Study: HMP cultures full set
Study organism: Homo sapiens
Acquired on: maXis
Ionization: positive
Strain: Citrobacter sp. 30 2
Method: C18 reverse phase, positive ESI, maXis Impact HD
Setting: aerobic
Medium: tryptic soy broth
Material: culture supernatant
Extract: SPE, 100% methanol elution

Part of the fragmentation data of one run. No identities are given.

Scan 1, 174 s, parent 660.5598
344.0152, 100.0; 169.0476, 30.9; 296.0523, 30.7;
199.0070, 25.0; 229.0018, 22.8; 345.0143, 20.5;
226.9874, 19.1; 360.0117, 17.5; 229.0416, 17.3;
244.9897, 16.9

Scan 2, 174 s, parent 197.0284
197.0291, 100.0; 124.0452, 15.5; 98.0063, 12.5;
169.0476, 10.2; 108.9738, 8.6; 128.9230, 7.2;
153.9735, 7.0; 107.9851, 6.7; 156.0015, 5.6;
112.0501, 5.3

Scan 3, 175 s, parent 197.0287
197.0291, 100.0; 169.0468, 18.2; 153.9993, 13.7;
154.9956, 5.8; 178.9152, 5.4; 148.9498, 5.2;
151.8592, 5.1; 123.0496, 4.5; 98.0060, 4.3;
153.0264, 4.3

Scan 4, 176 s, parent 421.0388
207.0094, 100.0; 151.0428, 80.1; 215.0304, 74.4;
124.0465, 11.5; 208.0080, 11.1; 211.0388, 8.6;
269.0185, 8.2; 86.0459, 7.3; 179.0257, 7.3;
389.0452, 7.3

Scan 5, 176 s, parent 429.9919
229.0431, 100.0; 299.9570, 21.1; 86.0499, 19.5;
230.0371, 19.1; 173.9725, 17.2; 427.9971, 11.9;
309.2763, 11.6; 86.9288, 11.2; 417.7508, 11.2;
251.0078, 10.9

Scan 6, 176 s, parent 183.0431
183.0423, 100.0; 159.8858, 11.8; 148.8994, 9.4;
90.9065, 7.4; 107.8972, 7.4; 155.0348, 7.2;
163.8809, 5.8; 92.9001, 5.6; 139.9768, 5.6;
159.9940, 5.6

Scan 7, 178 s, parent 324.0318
324.0314, 100.0; 179.0267, 70.0; 137.0008, 35.1;
207.0093, 28.2; 151.0404, 12.5; 151.0070, 10.9;
301.6757, 9.4; 235.7586, 9.2; 215.0034, 8.9;
147.9936, 8.6

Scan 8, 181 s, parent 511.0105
254.9894, 100.0; 227.0060, 71.4; 282.9688, 47.3;
129.9957, 15.9; 229.0453, 15.9; 488.8408, 15.1;
360.9384, 14.7; 275.9827, 13.1; 155.9998, 12.7;
180.9894, 12.7

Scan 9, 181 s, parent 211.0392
211.0400, 100.0; 86.0454, 26.0; 98.0056, 13.2;
208.9909, 6.1; 183.0564, 5.9; 136.9960, 5.0;
154.9206, 5.0; 138.0553, 4.6; 110.9837, 4.3;
114.0299, 4.3

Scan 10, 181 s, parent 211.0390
211.0387, 100.0; 86.0459, 12.6; 110.9891, 7.8;
99.0008, 6.5; 106.9247, 6.5; 187.9078, 6.1;
166.0353, 5.9; 110.0046, 5.4; 153.9951, 5.4;
165.0046, 5.4

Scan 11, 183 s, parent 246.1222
246.1228, 100.0; 228.1215, 11.5; 153.9962, 5.1;
120.0164, 4.3; 202.1155, 3.8; 184.9361, 3.5;
154.8819, 3.2; 197.0201, 3.2; 88.0264, 2.9;
201.8212, 2.7

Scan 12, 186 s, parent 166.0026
120.0170, 100.0; 166.0013, 25.5; 121.0191, 10.3;
114.9692, 8.7; 139.0562, 8.3; 161.9271, 7.3;
106.9947, 7.1; 120.0454, 6.7; 84.9032, 6.5;
148.9709, 6.3

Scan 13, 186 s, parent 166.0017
120.0168, 100.0; 84.9101, 59.5; 121.0207, 18.2;
109.9742, 11.8; 136.0291, 10.8; 143.9209, 10.8;
166.0029, 10.8; 119.9933, 10.5; 120.8819, 8.1;
102.9139, 7.8

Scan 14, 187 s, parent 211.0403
211.0399, 100.0; 86.0467, 18.3; 114.0273, 6.6;
164.0181, 6.1; 80.0067, 5.8; 84.0303, 5.8;
86.0171, 5.3; 137.0479, 5.0; 81.0247, 4.8;
154.9996, 4.8

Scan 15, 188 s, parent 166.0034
120.0174, 100.0; 84.9111, 70.5; 166.0063, 27.4;
102.9174, 12.8; 123.0543, 11.7; 98.9197, 11.3;
161.9290, 8.0; 119.9877, 7.7; 125.9210, 7.3;
153.9272, 6.9

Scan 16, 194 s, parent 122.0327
105.0125, 100.0; 122.0332, 23.9; 106.0209, 10.1;
79.0071, 6.9; 76.9947, 4.7; 94.9983, 4.7;
114.9453, 4.3; 102.9998, 3.1

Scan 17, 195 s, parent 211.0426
211.0406, 100.0; 98.0053, 27.2; 86.0473, 13.8;
184.8647, 7.6; 146.9620, 6.5; 155.0817, 5.8;
190.8715, 5.6; 154.8700, 5.3; 131.8583, 4.9;
156.0825, 4.9

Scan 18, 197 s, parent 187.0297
187.0282, 100.0; 160.9915, 16.7; 113.9910, 13.1;
103.9760, 12.7; 144.9209, 12.0; 104.9755, 11.2;
172.9937, 10.0; 171.0430, 9.2; 117.9078, 8.8;
163.0334, 8.8

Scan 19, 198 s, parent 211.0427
211.0430, 100.0; 86.0493, 20.0; 98.0061, 6.3;
183.0606, 6.0; 84.9129, 5.3; 154.0000, 5.2;
144.9341, 4.9; 147.9942, 4.2; 193.0599, 3.6;
185.0706, 3.4

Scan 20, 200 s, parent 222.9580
222.9566, 100.0; 208.9169, 27.3; 212.9149, 18.4;
206.9312, 15.5; 130.0020, 12.2; 209.8469, 11.4;
181.0463, 10.2; 206.8729, 10.2; 180.8598, 9.8;
148.8206, 9.4

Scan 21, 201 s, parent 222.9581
222.9581, 100.0; 190.9108, 24.7; 208.9179, 20.1;
206.9327, 15.8; 84.9124, 11.0; 168.9502, 10.2;
180.8976, 10.2; 207.9335, 9.9; 179.8528, 7.8;
148.9736, 5.9

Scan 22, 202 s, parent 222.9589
208.9127, 100.0; 203.9963, 62.5; 157.8943, 51.6;
190.9154, 51.6; 206.8544, 51.6; 169.9986, 40.6;
117.9764, 39.1; 126.0063, 39.1; 181.0553, 37.5;
207.0265, 37.5

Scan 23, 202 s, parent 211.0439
211.0433, 100.0; 98.0065, 11.8; 86.0475, 10.9;
183.0664, 7.4; 194.0261, 7.2; 155.0794, 6.7;
153.9948, 6.5; 186.8673, 6.5; 98.9866, 6.3;
167.0438, 6.0

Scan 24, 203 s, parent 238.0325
238.0321, 100.0; 178.0389, 76.8; 179.0422, 18.2;
135.0427, 13.4; 120.0176, 10.3; 136.0412, 8.8;
170.9162, 7.9; 214.9990, 7.5; 197.0340, 6.8;
127.0170, 6.4

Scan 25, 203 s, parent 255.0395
195.0432, 100.0; 255.0404, 22.5; 191.0531, 15.1;
240.8311, 14.8; 139.0056, 14.1; 125.0308, 12.1;
227.9433, 11.7; 237.0373, 11.4; 242.9943, 11.4;
83.0371, 10.7

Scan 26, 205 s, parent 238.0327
238.0314, 100.0; 178.0432, 35.9; 179.0442, 19.8;
136.0401, 18.9; 148.0035, 13.8; 149.8918, 13.8;
190.9196, 12.9; 137.0316, 12.4; 170.0230, 10.6;
142.9417, 10.1

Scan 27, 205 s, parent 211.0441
211.0435, 100.0; 86.0493, 21.9; 98.0089, 13.8;
127.0203, 9.3; 175.9426, 7.1; 140.0746, 6.5;
101.8974, 6.3; 183.0609, 5.9; 180.9967, 5.3;
186.8726, 5.3

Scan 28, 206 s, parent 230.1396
230.1382, 100.0; 118.0260, 13.5; 144.9171, 10.8;
226.8657, 8.5; 220.9225, 8.2; 164.9547, 7.9;
215.9057, 7.9; 160.9361, 7.7; 148.8158, 5.8;
131.9585, 5.6

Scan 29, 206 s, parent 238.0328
238.0334, 100.0; 178.0376, 81.3; 148.0040, 16.1;
136.0438, 10.1; 135.0388, 8.8; 219.1185, 8.8;
150.0604, 7.5; 191.9322, 7.5; 108.9977, 7.1;
137.0269, 7.1

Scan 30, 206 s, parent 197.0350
197.0346, 100.0; 154.0023, 29.5; 141.0696, 14.7;
169.0490, 11.9; 147.0405, 9.9; 149.1051, 9.0;
136.9772, 7.0; 130.9280, 6.4; 124.0489, 5.4

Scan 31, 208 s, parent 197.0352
197.0351, 100.0; 169.0547, 16.4; 98.0083, 9.4;
160.9887, 9.2; 100.0234, 8.1; 153.9388, 6.9;
83.9996, 6.4; 137.0014, 6.4; 125.8996, 6.1;
154.0001, 5.6

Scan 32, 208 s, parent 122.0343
105.0147, 100.0; 122.0345, 27.1; 106.0180, 20.1;
79.0107, 6.1; 88.9590, 3.4; 99.8856, 2.8

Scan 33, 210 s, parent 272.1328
254.1331, 100.0; 272.1339, 54.1; 255.1344, 16.0;
211.0490, 12.8; 257.0309, 11.4; 233.0724, 10.7;
86.0123, 10.3; 266.7758, 10.0; 100.0231, 8.5;
206.8275, 8.5

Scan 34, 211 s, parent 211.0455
211.0459, 100.0; 138.0585, 12.0; 159.8931, 9.2;
79.0092, 8.3; 98.0102, 7.1; 193.9211, 6.0;
114.0325, 5.7; 128.0778, 5.7; 158.8883, 5.7;
153.9972, 5.3

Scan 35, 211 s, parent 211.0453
211.0474, 100.0; 155.0809, 16.5; 86.0470, 14.0;
114.0334, 9.6; 136.9896, 8.5; 95.9942, 6.9;
129.8712, 6.6; 98.0082, 6.4; 130.9347, 6.2;
128.9266, 5.7

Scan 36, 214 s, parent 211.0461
211.0455, 100.0; 86.0501, 19.9; 183.0621, 14.7;
95.0358, 6.0; 184.0732, 5.4; 161.9254, 5.2;
126.0662, 4.8; 137.0138, 4.3; 162.9787, 4.3;
87.0426, 4.1

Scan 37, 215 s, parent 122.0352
105.0150, 100.0; 122.0356, 28.0; 106.0193, 19.8;
102.9996, 8.2; 76.9969, 3.7; 104.9834, 3.2

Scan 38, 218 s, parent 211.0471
211.0483, 100.0; 86.0501, 16.1; 183.0606, 11.5;
154.0094, 10.9; 155.0818, 8.3; 98.0090, 6.2;
99.9946, 5.2; 181.0531, 5.2; 87.0516, 4.9;
193.9862, 4.5

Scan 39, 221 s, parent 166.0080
120.0214, 100.0; 84.9128, 18.1; 125.9229, 17.3;
166.0100, 17.3; 121.0289, 16.5; 148.9872, 13.4;
136.9684, 6.3; 127.9583, 5.9; 125.0109, 5.5;
103.0001, 4.7

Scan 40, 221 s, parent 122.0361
105.0156, 100.0; 122.0340, 19.3; 79.0115, 14.5;
106.0181, 8.5; 102.9999, 6.3; 104.9814, 2.6;
99.8915, 2.5; 98.9248, 2.3

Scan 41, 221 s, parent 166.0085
120.0208, 100.0; 166.0082, 34.5; 84.9144, 12.7;
121.0237, 9.1; 161.9322, 6.5; 143.9255, 5.7;
148.9871, 5.6; 119.9978, 4.0; 123.0565, 3.8;
149.9973, 3.8

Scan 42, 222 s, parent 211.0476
211.0489, 100.0; 98.0092, 21.0; 86.0526, 13.9;
100.0289, 8.3; 138.0561, 6.8; 126.0644, 6.6;
167.0753, 6.6; 153.9991, 6.4; 195.0488, 6.1;
114.0341, 5.7

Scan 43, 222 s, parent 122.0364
105.0168, 100.0; 122.0353, 41.5; 106.0190, 18.9;
102.9986, 2.9; 113.8996, 2.6; 79.0104, 2.2

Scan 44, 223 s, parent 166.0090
120.0212, 100.0; 166.0085, 24.5; 121.0219, 22.5;
125.9226, 21.5; 84.9138, 15.5; 143.9292, 14.7;
107.0321, 8.8; 139.0556, 8.8; 141.9709, 8.8;
160.0969, 8.8

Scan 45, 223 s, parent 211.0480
211.0485, 100.0; 183.0615, 13.7; 86.0525, 10.6;
98.0106, 6.8; 138.0616, 5.9; 183.8656, 5.2;
112.9614, 4.9; 125.9222, 4.5; 170.9232, 4.5;
114.0326, 3.5

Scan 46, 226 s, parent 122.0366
105.0166, 100.0; 122.0368, 17.2; 106.0198, 10.1;
79.0104, 8.3; 94.9979, 6.3; 80.0109, 4.3;
103.0042, 3.8; 106.9744, 3.4; 107.0790, 3.4;
90.9006, 2.1

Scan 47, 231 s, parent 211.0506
211.0511, 100.0; 86.0504, 16.8; 161.9398, 7.6;
153.9943, 6.9; 131.8649, 5.6; 155.0111, 4.5;
95.0028, 4.1; 130.9743, 4.1; 137.0001, 3.9;
183.0675, 3.8

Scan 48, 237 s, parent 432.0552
119.0277, 100.0; 135.0166, 66.7; 281.0176, 29.4;
415.0287, 25.5; 120.0344, 19.0; 299.9840, 15.9;
107.0348, 14.3; 232.9777, 14.3; 110.9908, 9.0;
136.0287, 8.8

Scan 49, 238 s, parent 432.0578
119.0279, 100.0; 135.0191, 39.1; 415.0298, 15.1;
299.9846, 12.9; 416.0499, 7.9; 281.0134, 7.7;
174.9704, 6.9; 120.0348, 6.6; 192.9398, 6.0;
107.0322, 5.2

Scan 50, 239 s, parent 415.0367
119.0288, 100.0; 135.0186, 14.9; 120.0319, 11.1;
107.0346, 2.1; 332.0791, 2.0

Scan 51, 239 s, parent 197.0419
197.0431, 100.0; 98.0117, 10.2; 175.9859, 5.5;
172.9058, 5.3; 174.8863, 5.3; 142.0754, 5.1;
125.9008, 4.9; 125.0051, 4.2; 178.9189, 3.6;
169.0581, 3.2

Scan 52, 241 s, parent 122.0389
105.0187, 100.0; 122.0394, 28.2; 106.0218, 10.9;
104.9869, 4.4; 103.0042, 3.4; 106.9355, 3.1;
95.0016, 2.2

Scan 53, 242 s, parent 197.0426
197.0417, 100.0; 169.0605, 11.4; 149.9937, 8.8;
154.0050, 7.5; 100.0228, 7.1; 115.9018, 5.7;
84.9145, 5.5; 163.9937, 5.5; 170.0580, 5.3;
125.0573, 5.1

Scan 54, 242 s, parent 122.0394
105.0171, 100.0; 122.0371, 40.8; 79.0118, 14.6;
106.9148, 3.9

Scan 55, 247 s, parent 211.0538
211.0544, 100.0; 86.0522, 21.6; 98.0125, 8.6;
96.9896, 3.7; 139.0589, 3.0; 153.0565, 2.7;
138.0743, 2.6; 183.0607, 2.5; 136.0513, 2.4;
187.9972, 2.3

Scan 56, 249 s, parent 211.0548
211.0550, 100.0; 86.0532, 35.7; 98.0109, 20.3;
84.9151, 12.3; 87.0599, 10.1; 169.9142, 9.9;
138.0679, 8.8; 194.0052, 8.3; 154.0054, 7.7;
112.9392, 7.5

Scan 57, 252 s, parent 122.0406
105.0196, 100.0; 106.0233, 23.2; 122.0409, 19.6;
117.9801, 4.2; 80.0188, 4.0; 93.0139, 4.0;
107.9733, 4.0; 103.0046, 2.4

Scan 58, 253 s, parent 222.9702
209.9722, 100.0; 140.9438, 84.2; 141.8973, 84.2;
143.9624, 73.7; 207.9413, 73.7; 84.9174, 71.1;
170.9419, 65.8; 206.9408, 65.8; 83.8901, 63.2;
130.9104, 63.2

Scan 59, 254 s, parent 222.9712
222.9703, 100.0; 198.8860, 32.7; 196.9297, 30.0;
198.9422, 28.2; 103.0263, 25.5; 159.8991, 23.6;
190.9163, 22.7; 86.0178, 21.8; 196.8883, 21.8;
160.8792, 20.9

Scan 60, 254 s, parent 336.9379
336.9392, 100.0; 316.9609, 24.8; 284.9942, 14.5;
234.8249, 14.0; 213.8807, 13.1; 168.8979, 12.2;
335.0718, 11.7; 251.9528, 11.2; 152.0322, 10.7;
117.9431, 10.3

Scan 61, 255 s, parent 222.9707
178.9202, 100.0; 182.9128, 68.8; 138.8646, 49.2;
152.0109, 49.2; 141.8881, 41.0; 154.0182, 39.4;
167.0470, 37.7; 176.0722, 36.1; 204.9049, 36.1;
83.8878, 34.4

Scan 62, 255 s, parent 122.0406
105.0209, 100.0; 122.0422, 40.4; 106.0226, 10.5;
80.0173, 4.3; 79.0126, 4.0

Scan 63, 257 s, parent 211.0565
211.0569, 100.0; 86.0514, 12.9; 154.0076, 9.5;
183.0694, 9.0; 138.0684, 7.6; 98.0105, 7.5;
113.9938, 6.3; 192.9235, 4.6; 151.0536, 4.1;
194.0408, 3.5

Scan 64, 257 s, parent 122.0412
105.0208, 100.0; 122.0415, 36.1; 79.0133, 10.9;
76.9996, 6.0; 104.0167, 5.0; 103.0075, 3.8;
106.0213, 3.1; 104.9939, 2.6; 104.8724, 2.5

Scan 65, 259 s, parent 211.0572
211.0579, 100.0; 86.0529, 26.8; 154.0091, 12.9;
138.0699, 8.6; 183.0808, 7.6; 184.0754, 5.5;
143.9326, 5.1; 130.9457, 4.6; 155.1018, 4.6;
111.9737, 4.4

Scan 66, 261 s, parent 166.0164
120.0271, 100.0; 166.0185, 33.8; 84.9161, 16.5;
139.0680, 10.8; 119.9901, 6.9; 120.9256, 6.8;
148.9961, 6.5; 132.1567, 4.0; 150.0502, 3.5;
125.9253, 2.5

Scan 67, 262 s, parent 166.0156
120.0274, 100.0; 84.9178, 38.2; 130.9894, 14.5;
148.9967, 11.5; 143.9362, 11.2; 139.0611, 9.5;
140.0053, 9.5; 106.9960, 8.6; 93.0238, 8.0;
162.9626, 7.7

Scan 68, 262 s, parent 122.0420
105.0212, 100.0; 122.0422, 33.4; 106.0257, 13.8;
103.0101, 7.1; 95.0012, 4.4; 90.9019, 3.5;
87.9795, 3.0; 79.0117, 2.8; 99.8986, 2.7;
80.9384, 2.3

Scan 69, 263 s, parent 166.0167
120.0265, 100.0; 84.9178, 70.8; 113.0016, 12.8;
146.8926, 9.9; 93.0249, 9.3; 130.9433, 7.7;
91.1224, 7.4; 108.9796, 7.4; 121.0110, 7.0;
139.0623, 7.0

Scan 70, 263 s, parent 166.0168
120.0278, 100.0; 84.9175, 72.4; 121.0308, 24.4;
166.0167, 24.0; 143.9327, 17.9; 130.9288, 14.2;
137.0157, 14.2; 144.9955, 11.4; 125.9286, 10.6;
150.9285, 10.2

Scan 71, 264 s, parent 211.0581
211.0579, 100.0; 86.0540, 10.7; 154.0093, 5.1;
122.0283, 3.3; 98.0184, 3.2; 193.0803, 3.2;
181.0263, 3.1; 130.9444, 3.0; 183.0785, 3.0;
191.9894, 3.0

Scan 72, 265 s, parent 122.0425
105.0217, 100.0; 122.0436, 23.6; 106.0311, 9.0;
106.9696, 4.8; 76.9951, 2.2

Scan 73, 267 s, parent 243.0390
243.0373, 100.0; 120.0275, 11.7; 160.9454, 8.9;
117.0122, 7.5; 98.0118, 6.7; 177.8872, 6.7;
224.9751, 6.4; 214.9352, 6.1; 111.0194, 5.3;
113.0011, 5.3

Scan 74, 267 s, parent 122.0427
105.0220, 100.0; 122.0418, 18.1; 106.0236, 12.1;
79.0122, 8.6

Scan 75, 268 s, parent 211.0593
211.0614, 100.0; 86.0543, 20.1; 114.0390, 13.5;
101.9863, 10.7; 183.0760, 10.7; 153.0065, 10.4;
196.0008, 9.9; 154.0060, 8.0; 155.0089, 8.0;
190.9626, 7.4

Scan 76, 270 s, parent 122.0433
105.0225, 100.0; 122.0436, 21.2; 103.0090, 11.5;
79.0162, 7.2; 104.0538, 5.8; 104.9915, 4.4;
106.0205, 3.3

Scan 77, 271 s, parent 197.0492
197.0499, 100.0; 169.0713, 15.2; 154.0111, 8.3;
98.0137, 5.7; 115.9046, 4.7; 125.0657, 4.5

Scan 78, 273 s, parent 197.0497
197.0497, 100.0; 98.0168, 14.0; 154.0101, 11.5;
161.1614, 11.2; 174.8958, 10.4; 152.9862, 8.2;
128.0851, 7.9; 136.8740, 7.1; 124.0642, 6.3;
74.8868, 6.0

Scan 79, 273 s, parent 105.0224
105.0219, 100.0; 86.0155, 14.9; 79.0117, 10.4;
103.0020, 7.5

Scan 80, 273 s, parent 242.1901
242.1896, 100.0; 238.9449, 13.2; 95.0434, 8.6;
193.9884, 8.6; 85.0663, 8.2; 116.9434, 7.9;
196.9409, 7.5; 197.9201, 7.5; 127.0932, 6.8

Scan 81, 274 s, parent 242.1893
242.1898, 100.0; 154.0053, 13.0; 85.0532, 9.2;
148.9322, 8.9; 118.9783, 7.3; 151.9930, 7.0;
218.9311, 6.3; 160.9120, 6.0

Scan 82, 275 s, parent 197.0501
197.0501, 100.0; 169.0695, 13.7; 98.0132, 12.9;
151.9206, 11.3; 181.2348, 8.2; 153.9979, 7.2;
155.9701, 7.0; 155.0060, 6.7; 168.9309, 6.4;
124.0588, 6.2

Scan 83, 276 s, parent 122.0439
105.0225, 100.0; 79.0171, 11.7; 122.0442, 11.1;
109.9736, 8.1; 103.0079, 7.0; 87.9840, 6.0;
106.0281, 4.2

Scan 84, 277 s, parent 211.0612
211.0612, 100.0; 86.0567, 11.6; 114.0377, 10.4;
154.0135, 8.4; 98.0163, 8.2; 208.9465, 6.5;
168.9047, 5.3; 129.9293, 4.6; 133.9454, 4.4;
155.0923, 4.0

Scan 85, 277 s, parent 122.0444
105.0240, 100.0; 122.0450, 25.9; 106.0252, 10.5;
117.9613, 8.0; 103.0064, 6.2

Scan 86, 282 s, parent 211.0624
211.0631, 100.0; 86.0549, 13.8; 98.0145, 7.9;
183.0743, 5.4; 184.0809, 5.0; 154.0098, 4.9;
114.0457, 3.8; 138.0683, 3.6; 155.0926, 3.5;
188.9731, 3.4

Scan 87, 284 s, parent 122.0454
105.0231, 100.0; 122.0427, 13.1; 79.0157, 11.7;
106.0261, 6.0; 96.0037, 3.0

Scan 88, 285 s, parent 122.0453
105.0238, 100.0; 122.0444, 26.2; 79.0149, 12.3;
87.9839, 4.7; 83.0212, 4.1; 97.9649, 4.1;
108.9752, 3.4; 80.9963, 2.5; 103.0084, 2.5

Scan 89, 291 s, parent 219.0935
125.9103, 100.0; 163.0503, 97.3; 176.9326, 59.5;
215.0224, 56.8; 212.9147, 51.4; 147.0254, 48.7;
166.8482, 37.9; 178.0612, 29.7

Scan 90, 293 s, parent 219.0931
219.0925, 100.0; 203.0637, 18.5; 178.9380, 16.6;
147.0319, 15.1; 194.9131, 10.3; 199.0099, 10.3;
146.9252, 10.0; 212.9183, 8.5; 151.9134, 8.1;
80.9104, 7.8

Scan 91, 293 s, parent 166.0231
120.0310, 100.0; 166.0215, 58.1; 143.9394, 14.2;
161.9478, 12.8; 84.9214, 12.6; 107.0051, 10.0;
121.0352, 9.1; 102.9243, 7.0; 120.9341, 6.3;
124.0332, 6.3

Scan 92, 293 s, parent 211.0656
211.0680, 100.0; 86.0581, 23.3; 138.0725, 12.3;
154.0137, 11.5; 200.8246, 6.7; 167.0920, 6.0;
114.0424, 5.8; 170.8925, 5.8; 156.1244, 5.3;
197.0543, 4.8

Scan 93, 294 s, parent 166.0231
120.0329, 100.0; 166.0239, 23.6; 149.0021, 17.8;
84.9235, 12.3; 131.0078, 7.5; 124.0496, 6.8;
125.9372, 6.0; 152.9398, 6.0; 161.0028, 6.0;
148.9648, 5.6

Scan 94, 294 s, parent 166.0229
120.0314, 100.0; 166.0244, 22.7; 84.9165, 12.2;
93.0281, 8.0; 130.9956, 7.7; 107.0065, 4.5;
102.9193, 3.9; 79.0168, 3.6; 143.9272, 3.3;
163.9493, 2.9

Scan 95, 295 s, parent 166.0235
120.0315, 100.0; 166.0263, 18.2; 84.9192, 17.2;
102.9279, 12.7; 125.9308, 10.3; 145.9657, 9.5;
149.0012, 7.1; 114.9230, 6.3; 138.9375, 6.3;
130.9944, 5.5

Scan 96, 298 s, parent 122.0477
105.0258, 100.0; 122.0476, 26.6; 106.0295, 12.0;
79.0184, 5.4; 113.9164, 3.1; 103.0079, 2.5

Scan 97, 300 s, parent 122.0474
105.0262, 100.0; 122.0476, 34.4; 105.0057, 14.1;
106.0290, 3.5; 79.0189, 3.3; 84.9208, 2.1;
99.9053, 2.1

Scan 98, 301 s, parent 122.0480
105.0258, 100.0; 122.0457, 18.4; 106.0321, 10.2;
103.0112, 4.9; 104.9875, 2.5

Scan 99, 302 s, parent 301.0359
301.0393, 100.0; 298.9668, 11.3; 84.9166, 10.9;
222.9655, 10.9; 259.9286, 10.5; 214.9365, 10.1;
244.9950, 9.3; 178.9349, 8.9; 213.9441, 7.8;
278.9600, 7.4

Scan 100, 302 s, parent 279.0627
148.9662, 100.0; 105.0280, 16.4; 84.9243, 12.9;
106.9229, 12.9; 166.9719, 11.8; 120.9776, 11.2;
150.9714, 10.1; 225.9303, 9.4; 82.9088, 9.1;
223.0178, 9.1

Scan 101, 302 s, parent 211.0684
211.0708, 100.0; 86.0633, 16.6; 166.9663, 12.1;
114.0456, 10.0; 154.0173, 10.0; 170.9722, 9.7;
193.9582, 9.7; 84.0439, 8.8; 137.0201, 8.8;
98.0179, 6.6

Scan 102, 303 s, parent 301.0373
301.0343, 100.0; 225.9348, 17.3; 260.9391, 11.0;
141.9458, 9.7; 219.0166, 9.7; 226.1263, 8.7;
200.9324, 7.7; 210.9979, 7.7; 232.9824, 7.3;
258.1627, 6.7

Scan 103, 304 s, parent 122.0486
105.0261, 100.0; 122.0499, 13.2; 106.0322, 12.1;
79.0190, 7.8; 113.9200, 3.2; 104.8962, 3.1

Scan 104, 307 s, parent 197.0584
197.0590, 100.0; 169.0733, 26.4; 74.8975, 22.4;
160.9835, 8.9; 133.9183, 8.6; 175.0017, 8.6;
102.9286, 7.6; 141.0102, 6.9; 174.9661, 6.9;
124.0590, 6.6

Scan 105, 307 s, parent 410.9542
410.9577, 100.0; 220.8640, 9.4; 365.0376, 9.1;
210.9276, 8.5; 354.1764, 8.2; 136.0208, 7.9;
358.0071, 7.9; 168.9998, 7.0; 202.0425, 6.7;
278.9240, 5.8

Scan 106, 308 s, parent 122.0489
105.0277, 100.0; 122.0502, 20.0; 105.0086, 12.7;
106.0283, 10.6; 113.9226, 7.5; 79.0213, 6.5;
78.9480, 4.2

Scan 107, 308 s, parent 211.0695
211.0701, 100.0; 86.0547, 12.8; 154.0163, 8.1;
186.9765, 7.9; 100.9491, 6.8; 98.0162, 6.4;
146.9417, 6.2; 165.1041, 6.0; 191.9886, 6.0;
138.0723, 5.8

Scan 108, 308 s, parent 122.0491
105.0268, 100.0; 122.0509, 47.2; 103.0073, 11.8;
106.0273, 11.5; 97.9141, 5.4; 117.9131, 4.2

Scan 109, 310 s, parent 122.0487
105.0276, 100.0; 122.0484, 35.2; 79.0188, 14.5;
106.0349, 4.5; 116.9287, 3.3

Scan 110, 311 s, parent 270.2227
270.2252, 100.0; 257.0416, 10.7; 192.9289, 10.1;
80.9099, 9.0; 238.8973, 8.7; 211.0859, 6.5;
252.0208, 6.2; 266.8333, 5.9; 85.0646, 5.6;
99.0751, 5.6

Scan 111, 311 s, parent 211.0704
211.0718, 100.0; 86.0588, 16.1; 183.0799, 15.1;
166.9875, 6.6; 114.0447, 6.4; 130.9540, 6.1;
98.0213, 5.9; 79.0209, 5.4; 113.9193, 5.4;
170.1372, 5.4

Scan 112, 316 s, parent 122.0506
105.0281, 100.0; 122.0496, 35.5; 106.0314, 28.2;
103.0131, 7.7; 94.0313, 4.4; 96.9869, 4.4;
107.0786, 2.0

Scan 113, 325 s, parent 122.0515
105.0300, 100.0; 122.0521, 18.5; 106.0313, 11.3;
104.0154, 4.3; 106.0101, 4.3; 80.0257, 3.6;
106.8443, 3.1; 99.9080, 2.2

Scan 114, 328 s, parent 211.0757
211.0730, 100.0; 86.0606, 13.4; 114.0497, 11.4;
98.0203, 9.5; 183.0884, 8.8; 138.0821, 4.8;
115.0542, 4.5; 116.8885, 4.3; 96.9978, 3.9;
106.0026, 3.8

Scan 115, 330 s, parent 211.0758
211.0753, 100.0; 86.0614, 13.8; 183.0885, 13.1;
185.1022, 9.4; 114.0449, 7.8; 98.0224, 7.6;
154.0259, 5.7; 161.9527, 4.4; 86.0473, 4.1;
152.0512, 4.1

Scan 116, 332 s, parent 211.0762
211.0774, 100.0; 86.0616, 44.9; 138.0818, 25.2;
154.0193, 25.2; 114.0484, 10.2; 150.9878, 9.5;
159.8824, 8.2; 194.0462, 8.2; 126.9469, 7.5;
185.1180, 6.9

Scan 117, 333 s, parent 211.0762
211.0793, 100.0; 86.0616, 37.4; 149.8839, 12.1;
156.9580, 12.1; 150.9447, 9.2; 138.0829, 6.3;
140.8949, 5.2; 196.0561, 5.2

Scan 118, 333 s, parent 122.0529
105.0312, 100.0; 106.0341, 22.2; 122.0508, 17.9;
79.0239, 17.6; 80.0338, 8.5; 103.0199, 7.5;
93.9292, 7.2; 108.9176, 5.6; 102.9317, 5.3
